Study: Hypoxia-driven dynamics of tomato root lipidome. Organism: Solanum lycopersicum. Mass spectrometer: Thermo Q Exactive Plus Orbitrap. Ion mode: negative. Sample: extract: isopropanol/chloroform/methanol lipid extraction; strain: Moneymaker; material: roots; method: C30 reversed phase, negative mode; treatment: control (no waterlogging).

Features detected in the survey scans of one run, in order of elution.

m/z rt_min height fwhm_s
910.4545 12.78 6.8e4 10
767.4881 12.81 1.3e5 15
146.9224 12.83 2.9e5 101
741.4718 12.83 1.9e5 18
715.4560 12.83 7.2e4 17
657.4502 12.83 6.8e4 28
239.0595 12.83 6.4e4 16
313.0786 12.83 6.3e4 17
726.5505 12.86 2.3e5 13
340.2363 12.86 2.2e5 70
814.5612 12.86 1.8e5 11
112.9800 12.86 1.1e5 16
112.9449 12.86 1.0e5 10
840.5455 12.89 3.8e5 8
767.5316 12.89 2.9e5 10
762.5305 12.89 1.1e5 10
437.2055 12.89 6.5e4 10
730.5032 12.89 5.4e4 11
693.4502 12.89 5.1e4 20
158.9673 12.89 5.1e4 17
112.9803 12.91 1.1e5 27
173.9253 12.91 7.3e4 16
158.9812 12.91 4.9e4 16
148.9176 12.94 1.3e5 39
131.9144 12.94 8.7e4 23
342.8550 12.94 8.1e4 15
112.9977 12.94 7.9e4 22
341.8572 12.94 6.7e4 15
226.9781 12.94 4.9e4 13
212.9103 12.97 3.8e5 12
114.9327 12.97 2.3e5 36
643.1782 12.97 1.2e5 8
160.9173 12.97 7.8e4 15
766.5385 12.97 7.0e4 12
597.1888 12.97 5.1e4 19
258.9007 13.00 4.2e5 8
951.2343 13.00 3.6e5 16
200.8582 13.00 2.0e5 9
212.8490 13.00 9.0e4 8
259.9007 13.00 8.3e4 9
209.8493 13.00 5.4e4 6
206.8502 13.00 5.4e4 8
201.8584 13.00 5.1e4 8
136.8904 13.02 3.7e5 9
135.8936 13.02 1.6e5 8
295.0063 13.02 4.9e4 20
132.8989 13.02 4.9e4 9
838.4340 13.04 1.2e5 15
843.4320 13.04 7.1e4 17
384.2627 13.07 7.2e4 70
217.8534 13.07 6.3e4 36
216.8533 13.09 3.1e5 70
561.5229 13.09 1.6e5 10
830.5700 13.09 1.1e5 18
112.9977 13.11 8.9e4 21
577.4471 13.11 7.1e4 11
707.4868 13.13 1.6e5 10
739.1745 13.13 4.9e4 8
831.5298 13.16 1.5e5 7
760.5570 13.16 1.4e5 11
852.5748 13.18 1.1e5 13
886.4389 13.18 5.6e4 17
184.6284 13.18 5.4e4 13
887.4383 13.20 1.0e5 17
595.4216 13.20 5.1e4 12
767.5307 13.21 7.6e4 17
806.4958 13.21 5.2e4 15
598.5056 13.23 4.3e5 12
842.4280 13.23 1.2e5 15
843.5297 13.25 6.4e4 10
405.3375 13.28 1.7e5 12
666.4932 13.28 8.2e4 8
781.6323 13.28 7.1e4 11
752.5352 13.31 6.9e4 10
856.4437 13.31 6.5e4 11
596.4897 13.33 4.3e5 13
664.4772 13.33 2.6e5 10
710.4663 13.33 2.4e5 10
771.5182 13.33 2.1e5 13
113.0229 13.39 2.3e5 19
726.5078 13.39 8.2e4 11
835.5586 13.41 1.5e5 11
707.4871 13.41 1.4e5 13
768.5175 13.41 9.0e4 14
112.9802 13.44 1.6e5 18
112.9462 13.44 1.0e5 8
824.5456 13.44 7.9e4 17
859.5342 13.49 4.0e5 13
756.5628 13.49 1.6e5 8
158.9808 13.49 6.2e4 30
776.5449 13.52 3.8e5 13
798.5289 13.52 3.0e5 13
112.9977 13.52 7.5e4 10
892.6075 13.52 6.3e4 13
102.9321 13.52 5.4e4 27
782.5337 13.52 4.9e4 13
193.9307 13.52 4.9e4 75
117.9177 13.54 2.9e5 52
112.9894 13.54 6.9e4 34
680.4872 13.54 5.5e4 13
112.9801 13.57 1.7e5 22
127.0388 13.57 1.4e5 147
684.4693 13.57 1.1e5 22
709.4816 13.57 6.7e4 26
231.9313 13.60 2.4e5 38
160.9782 13.60 1.5e5 24
873.5500 13.60 1.1e5 13
221.8783 13.60 1.1e5 46
840.4713 13.60 7.6e4 11
115.9591 13.60 5.4e4 26
159.0387 13.60 5.0e4 26
739.5407 13.63 3.2e5 13
786.5738 13.63 2.1e5 11
112.9450 13.63 1.7e5 14
781.5474 13.63 1.0e5 10
102.9305 13.63 9.9e4 22
145.0494 13.65 3.8e5 40
683.4658 13.65 2.6e5 22
112.9875 13.65 1.1e5 38
101.9227 13.65 8.5e4 21
737.5462 13.65 7.5e4 15
793.5143 13.68 3.9e5 14
100.9245 13.68 2.9e5 24
764.5233 13.68 2.8e5 10
160.9173 13.68 1.0e5 22
224.8798 13.68 9.7e4 47
999.6262 13.68 9.5e4 11
115.9243 13.68 7.7e4 6
407.1687 13.68 7.4e4 19
101.9400 13.68 7.4e4 24
158.9094 13.68 6.8e4 22
653.5117 13.68 6.3e4 11
629.1264 13.68 5.4e4 13
784.5136 13.71 3.7e5 11
114.9327 13.71 3.2e5 19
112.9883 13.71 1.7e5 30
219.8782 13.71 1.6e5 39
112.9459 13.71 1.4e5 18
770.5343 13.71 1.4e5 15
551.1985 13.71 1.0e5 21
160.9344 13.71 9.1e4 18
159.8928 13.71 8.9e4 26
115.8788 13.71 8.1e4 19
583.1368 13.71 6.4e4 15
146.9378 13.71 5.2e4 26
189.9203 13.73 3.7e5 24
200.8582 13.73 2.7e5 15
226.9780 13.73 2.0e5 19
597.1886 13.73 1.6e5 15
341.8574 13.73 1.4e5 21
131.9144 13.73 1.3e5 26
134.9206 13.73 1.3e5 21
181.0862 13.73 1.2e5 151
437.2057 13.73 1.0e5 22
156.8938 13.73 9.9e4 26
180.9725 13.73 8.7e4 24
158.9675 13.73 8.2e4 30
128.9273 13.73 8.2e4 19
336.8558 13.73 8.2e4 15
188.8870 13.73 7.9e4 21
303.8986 13.73 7.3e4 18
261.9140 13.73 6.6e4 21
184.8889 13.73 6.6e4 45
332.8266 13.73 6.5e4 13
340.8596 13.73 6.3e4 21
160.9900 13.73 6.3e4 29
810.5282 13.73 5.8e4 15
161.8930 13.73 5.6e4 22
334.8549 13.73 5.3e4 16
164.8945 13.73 5.2e4 35
257.9085 13.73 5.2e4 13
333.8561 13.73 5.2e4 19
206.8827 13.73 4.9e4 22
133.9223 13.76 4.1e5 43
101.9323 13.76 3.8e5 26
142.9278 13.76 3.3e5 34
145.9301 13.76 2.4e5 24
222.8777 13.76 2.4e5 45
130.9277 13.76 2.0e5 27
216.8791 13.76 1.7e5 46
342.8550 13.76 1.6e5 19
162.8924 13.76 1.3e5 24
114.9885 13.76 1.3e5 35
206.9721 13.76 1.2e5 24
199.8503 13.76 1.1e5 13
190.8876 13.76 1.1e5 45
173.9253 13.76 1.1e5 35
218.8774 13.76 1.0e5 35
160.8916 13.76 1.0e5 22
259.9006 13.76 9.6e4 18
187.8880 13.76 8.9e4 36
249.9781 13.76 7.8e4 36
721.5032 13.76 7.7e4 15
256.9063 13.76 6.5e4 13
157.8999 13.76 6.0e4 22
201.8584 13.76 5.6e4 18
210.9159 13.76 5.2e4 16
343.8528 13.76 4.9e4 22
113.0232 13.79 2.7e5 11
643.1785 13.79 1.9e5 18
